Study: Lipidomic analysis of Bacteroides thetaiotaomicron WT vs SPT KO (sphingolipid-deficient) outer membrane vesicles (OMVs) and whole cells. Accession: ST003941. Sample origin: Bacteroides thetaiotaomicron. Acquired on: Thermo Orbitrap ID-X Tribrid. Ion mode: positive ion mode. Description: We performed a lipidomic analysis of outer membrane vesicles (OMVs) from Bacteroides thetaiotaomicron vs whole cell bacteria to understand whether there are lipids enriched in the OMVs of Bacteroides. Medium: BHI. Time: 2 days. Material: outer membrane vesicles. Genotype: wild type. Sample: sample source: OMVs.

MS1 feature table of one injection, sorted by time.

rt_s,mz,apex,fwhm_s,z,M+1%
624,1067.644,5.2e4,3,1,71
626,519.514,5.3e4,5,1,49
626,536.540,5.2e4,5,-,-
626,541.496,1.0e5,5,1,44
628,908.792,6.0e4,3,1,59
628,913.747,5.5e4,2,1,59
629,1012.304,6.3e4,3,1,95
629,922.291,8.4e4,3,1,80
629,880.760,5.3e4,4,-,-
630,402.853,8.5e4,128,-,-
630,885.716,5.2e4,3,1,86
633,529.496,1.7e5,5,1,35
633,507.514,9.4e4,4,1,40
634,791.496,2.0e5,15,1,62
634,617.548,6.5e4,3,-,-
634,1148.326,1.4e5,2,1,60
634,1146.326,1.0e5,2,1,101
634,786.541,5.5e4,13,-,-
635,600.798,6.7e4,52,-,-
637,550.556,2.1e5,3,1,35
637,533.529,2.4e5,3,1,31
639,746.700,6.5e4,4,-,-
640,731.438,5.9e4,16,-,-
640,726.483,5.3e4,13,-,-
641,667.446,7.8e4,15,1,56
642,689.428,2.4e5,15,1,48
642,882.721,5.2e4,4,1,74
642,681.461,5.2e4,11,1,48
642,292.877,7.1e4,167,-,-
643,581.527,8.6e4,4,1,35
643,576.572,5.5e4,5,-,-
644,743.616,7.4e4,4,1,37
644,521.529,7.2e4,5,-,-
644,677.692,7.5e4,3,1,47
644,738.661,6.0e4,4,1,52
644,543.511,1.3e5,5,1,41
646,570.530,6.8e4,7,-,-
647,564.572,7.2e4,5,-,-
647,805.512,6.5e4,15,-,-
648,569.527,1.3e5,5,-,-
648,547.545,6.3e4,5,-,-
648,531.511,5.1e4,4,-,-
649,806.514,5.3e4,17,-,-
650,952.301,5.2e4,2,1,73
651,772.274,7.2e4,3,-,-
651,773.274,6.3e4,2,-,-
652,819.792,5.9e4,5,1,73
652,769.632,1.2e5,4,1,48
652,764.677,1.0e5,4,1,49
652,758.635,6.5e4,4,-,-
653,757.632,1.3e5,4,-,-
653,752.677,9.9e4,5,1,60
654,996.309,6.0e4,3,1,93
654,214.918,2.6e5,108,-,-
655,356.352,2.2e5,47,-,-
656,557.527,2.2e5,5,1,33
656,740.677,8.6e4,6,1,60
656,1220.345,8.1e4,2,1,115
656,535.545,8.1e4,6,-,-
656,536.548,6.1e4,5,-,-
656,745.632,1.0e5,5,-,-
656,552.571,5.6e4,6,1,44
657,331.340,1.5e5,46,-,-
658,774.731,6.0e4,4,1,57
659,578.587,1.6e5,4,1,48
659,790.692,6.7e4,5,1,55
659,578.843,5.7e4,132,-,-
660,583.542,2.3e5,4,1,36
660,795.648,9.1e4,5,1,46
660,561.561,1.1e5,4,1,46
660,778.692,1.4e5,4,-,-
661,783.648,1.6e5,5,1,58
662,779.696,9.0e4,4,-,-
662,357.356,6.6e4,29,-,-
663,771.648,3.3e5,4,1,44
663,766.692,2.4e5,4,1,57
664,723.509,7.3e4,14,-,-
664,759.648,1.4e5,5,-,-
664,590.426,5.2e4,64,-,-
664,459.351,5.1e4,41,-,-
665,754.692,1.2e5,5,1,56
666,760.651,7.9e4,5,-,-
666,571.543,1.4e5,5,1,46
666,549.561,8.9e4,4,1,38
666,566.587,5.0e4,5,-,-
668,804.708,7.8e4,5,1,64
668,397.295,6.7e4,42,-,-
668,403.233,6.5e4,35,-,-
669,809.663,1.1e5,5,1,64
669,869.804,5.0e4,3,-,-
669,848.826,7.0e4,6,-,-
669,341.883,5.0e4,74,-,-
670,425.215,1.5e5,52,1,29
670,774.487,8.6e4,16,-,-
670,460.868,1.4e5,175,-,-
670,597.558,1.2e5,4,1,35
670,592.603,5.7e4,6,-,-
671,847.823,1.1e5,5,-,-
671,792.708,3.4e5,3,1,57
671,773.485,1.3e5,16,-,-
671,546.400,5.7e4,52,-,-
671,370.295,7.0e4,49,-,-
672,502.374,1.1e5,42,-,-
673,458.348,1.7e5,55,-,-
673,709.493,1.8e5,13,1,42
673,768.530,9.1e4,17,-,-
674,769.532,6.6e4,15,1,43
675,773.663,2.9e5,5,1,54
675,768.708,2.8e5,4,1,49
675,414.322,1.2e5,42,-,-
675,601.800,4.9e4,13,-,-
676,475.297,5.3e4,57,-,-
676,662.769,5.2e4,14,-,-
676,1295.365,1.0e5,2,1,79
676,1294.364,6.8e4,2,-,-
676,858.741,5.0e4,11,-,-
677,1070.329,6.9e4,2,1,91
678,1231.905,4.8e4,6,-,-
678,823.679,2.7e5,4,1,60
678,818.724,2.3e5,5,1,55
678,585.558,1.1e5,6,1,47
678,846.293,8.9e4,2,1,63
678,563.576,5.7e4,7,-,-
678,580.603,4.9e4,7,1,49
679,617.527,7.0e4,3,-,-
679,903.726,5.3e4,7,1,73
680,762.772,6.8e4,35,-,-
680,276.938,6.5e4,129,-,-
680,262.923,9.1e4,113,-,-
680,668.785,5.5e4,35,-,-
680,730.756,5.1e4,38,-,-
681,611.574,1.6e5,3,1,47
681,606.619,1.1e5,4,1,45
681,589.592,5.9e4,4,-,-
682,815.653,5.2e4,3,-,-
682,528.856,6.8e4,20,-,-
682,863.535,1.1e5,12,1,62
682,901.747,8.3e4,3,1,71
682,232.928,5.3e4,18,-,-
683,392.881,1.9e5,221,-,-
684,360.865,1.2e5,160,-,-
685,789.687,8.0e4,5,1,60
685,426.856,5.3e4,74,-,-
686,837.695,2.4e5,4,1,49
686,832.740,1.8e5,6,1,59
686,901.726,7.6e4,3,1,63
686,896.770,6.3e4,3,1,69
686,232.928,5.6e4,2,-,-
686,849.694,5.1e4,9,-,-
686,558.810,1.1e5,109,-,-
686,899.768,5.1e4,2,-,-
687,504.838,9.8e4,163,-,-
687,324.893,2.8e5,323,-,-
687,594.618,5.8e4,3,-,-
687,955.757,5.7e4,7,1,74
687,954.700,4.9e4,4,-,-
688,875.854,7.3e4,4,1,55
688,892.731,5.2e4,38,-,-
689,496.839,1.2e5,129,-,-
689,599.574,1.0e5,5,-,-
689,841.669,5.5e4,3,-,-
689,542.871,4.8e4,32,-,-
690,640.813,7.8e4,47,-,-
690,672.829,5.6e4,11,-,-
690,829.669,5.4e4,3,-,-
691,682.804,4.9e4,7,-,-
692,564.827,8.5e4,72,-,-
694,877.726,1.3e5,4,1,63
694,626.797,1.1e5,76,-,-
694,789.689,9.4e4,3,1,65
694,872.770,8.5e4,4,1,68
694,846.755,3.0e5,5,1,46
694,638.309,5.4e4,25,-,-
694,1368.382,4.8e4,2,-,-
695,1369.384,9.0e4,2,1,103
696,232.928,6.2e4,9,-,-
696,631.803,5.9e4,4,-,-
696,756.755,8.8e4,80,-,-
696,1236.361,5.1e4,3,-,-
697,232.928,6.8e4,5,-,-
699,903.742,2.4e5,3,1,74
699,898.786,1.8e5,2,1,49
699,1146.347,6.9e4,2,1,48
699,1144.348,5.8e4,2,1,91
699,929.778,1.8e5,3,1,65
699,613.589,1.0e5,5,1,46
699,688.768,9.3e4,68,-,-
699,924.823,6.2e4,5,-,-
699,674.810,5.9e4,12,-,-
700,645.558,2.7e5,3,1,43
700,490.822,1.1e5,156,-,-
701,369.352,1.3e5,3,1,32
701,634.650,4.8e4,5,-,-
702,926.727,4.9e4,17,-,-
702,694.785,9.9e4,25,-,-
702,770.772,6.7e4,30,-,-
702,798.744,5.1e4,6,-,-
703,860.770,1.5e5,5,1,59
703,865.726,1.6e5,6,1,67
703,921.313,6.6e4,2,1,65
